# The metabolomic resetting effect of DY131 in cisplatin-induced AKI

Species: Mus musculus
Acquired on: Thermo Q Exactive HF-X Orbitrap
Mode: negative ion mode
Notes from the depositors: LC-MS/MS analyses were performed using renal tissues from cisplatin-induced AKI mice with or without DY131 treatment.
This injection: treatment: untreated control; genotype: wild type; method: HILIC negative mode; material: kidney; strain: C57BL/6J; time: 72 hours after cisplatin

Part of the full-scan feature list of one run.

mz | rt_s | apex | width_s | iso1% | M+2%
112.050 | 182 | 3.1e5 | 5 | - | -
92.024 | 184 | 6.6e6 | 6 | 4 | -
266.089 | 184 | 4.0e5 | 8 | - | -
135.030 | 185 | 2.3e8 | 7 | 5 | -
171.007 | 185 | 2.2e7 | 7 | 6 | 31
326.110 | 185 | 1.1e6 | 7 | - | -
329.085 | 185 | 4.9e5 | 8 | - | -
402.126 | 185 | 4.2e5 | 4 | - | -
244.931 | 185 | 3.2e5 | 4 | - | -
192.989 | 185 | 2.9e5 | 4 | - | -
302.065 | 186 | 8.9e7 | 6 | 11 | 33
166.017 | 186 | 3.2e6 | 13 | - | -
198.112 | 186 | 1.1e6 | 6 | - | -
152.001 | 187 | 1.6e7 | 10 | 4 | 5
226.995 | 187 | 1.5e6 | 14 | - | -
142.997 | 187 | 6.0e5 | 16 | - | -
367.102 | 187 | 5.0e5 | 6 | - | -
134.046 | 188 | 1.1e7 | 23 | - | -
229.048 | 188 | 8.1e6 | 5 | 9 | 38
213.016 | 188 | 4.4e6 | 10 | - | -
92.927 | 188 | 1.9e6 | 12 | - | -
215.013 | 188 | 1.5e6 | 10 | - | -
170.023 | 188 | 1.3e6 | 9 | - | -
94.924 | 188 | 1.2e6 | 12 | - | -
146.866 | 188 | 1.1e6 | 10 | - | -
144.869 | 188 | 9.3e5 | 12 | - | -
226.012 | 188 | 7.4e5 | 11 | - | -
110.898 | 188 | 4.5e5 | 11 | - | -
228.027 | 188 | 3.5e5 | 13 | - | -
253.092 | 188 | 2.8e5 | 4 | - | -
108.901 | 188 | 7.2e5 | 10 | - | -
148.862 | 188 | 3.5e5 | 12 | - | -
128.891 | 188 | 2.9e5 | 10 | - | -
355.139 | 188 | 2.7e5 | 3 | - | -
130.888 | 189 | 3.1e5 | 7 | - | -
208.985 | 189 | 2.7e5 | 5 | - | -
385.222 | 190 | 8.0e5 | 5 | 22 | -
193.978 | 190 | 2.7e5 | 4 | - | -
196.027 | 191 | 1.8e6 | 4 | - | -
173.985 | 191 | 1.2e6 | 5 | - | -
321.094 | 192 | 4.2e5 | 5 | - | -
236.092 | 192 | 3.4e5 | 5 | - | -
222.026 | 193 | 7.6e6 | 5 | 6 | 8
117.018 | 193 | 1.1e6 | 6 | - | -
221.029 | 193 | 1.1e6 | 5 | - | -
186.112 | 193 | 9.3e5 | 6 | 16 | -
135.970 | 193 | 9.1e5 | 18 | - | -
237.090 | 193 | 4.3e5 | 6 | - | -
329.190 | 194 | 6.0e5 | 5 | - | -
184.097 | 195 | 7.0e5 | 5 | - | -
326.110 | 195 | 5.6e5 | 7 | - | -
208.027 | 196 | 2.4e6 | 16 | 7 | 4
737.536 | 196 | 4.4e5 | 7 | 41 | 36
155.000 | 197 | 9.0e5 | 20 | - | -
129.996 | 197 | 4.6e5 | 13 | - | -
180.027 | 197 | 3.2e5 | 10 | - | -
141.016 | 197 | 8.9e5 | 41 | - | -
759.566 | 197 | 8.0e5 | 8 | 43 | -
181.035 | 197 | 6.2e5 | 5 | - | -
371.207 | 197 | 5.3e5 | 5 | 18 | -
177.039 | 197 | 2.8e5 | 11 | - | -
98.023 | 198 | 4.9e7 | 15 | 5 | -
202.107 | 198 | 5.4e5 | 5 | - | -
245.012 | 199 | 2.8e7 | 5 | 10 | 4
217.002 | 199 | 1.5e6 | 21 | 7 | -
761.581 | 199 | 1.5e6 | 8 | 44 | -
137.985 | 199 | 1.1e6 | 5 | - | -
87.007 | 199 | 1.1e6 | 20 | - | -
592.363 | 199 | 6.4e5 | 5 | 60 | -
113.023 | 199 | 6.1e5 | 17 | - | -
266.994 | 199 | 3.8e5 | 5 | - | -
800.590 | 199 | 3.7e5 | 7 | 51 | -
276.071 | 199 | 3.2e5 | 9 | - | -
131.034 | 199 | 2.7e5 | 15 | - | -
947.579 | 199 | 2.6e5 | 5 | - | -
111.019 | 200 | 2.1e6 | 20 | - | -
94.980 | 200 | 4.1e5 | 14 | - | -
201.024 | 200 | 4.1e5 | 21 | - | -
165.983 | 200 | 3.9e5 | 5 | - | -
112.039 | 200 | 2.7e5 | 13 | - | -
206.081 | 201 | 7.5e5 | 5 | - | -
172.097 | 203 | 4.8e6 | 5 | 8 | -
869.672 | 203 | 4.8e5 | 4 | 35 | -
871.691 | 203 | 3.7e5 | 5 | 72 | -
196.047 | 204 | 3.0e5 | 4 | - | -
157.035 | 205 | 3.9e7 | 5 | 5 | -
114.030 | 205 | 4.3e6 | 4 | - | -
97.003 | 205 | 2.6e6 | 4 | - | -
162.041 | 205 | 1.8e6 | 6 | - | -
256.068 | 205 | 5.3e5 | 4 | - | -
95.951 | 205 | 4.6e5 | 18 | - | -
140.009 | 205 | 3.9e5 | 5 | - | -
337.062 | 205 | 2.8e5 | 4 | - | -
362.110 | 206 | 5.5e5 | 4 | - | -
220.064 | 206 | 3.1e5 | 4 | - | -
204.066 | 207 | 1.1e7 | 4 | - | -
103.039 | 207 | 2.4e6 | 8 | 4 | -
160.075 | 207 | 1.5e6 | 4 | - | -
350.110 | 207 | 4.4e5 | 4 | - | -
859.602 | 207 | 3.1e5 | 6 | 43 | 16
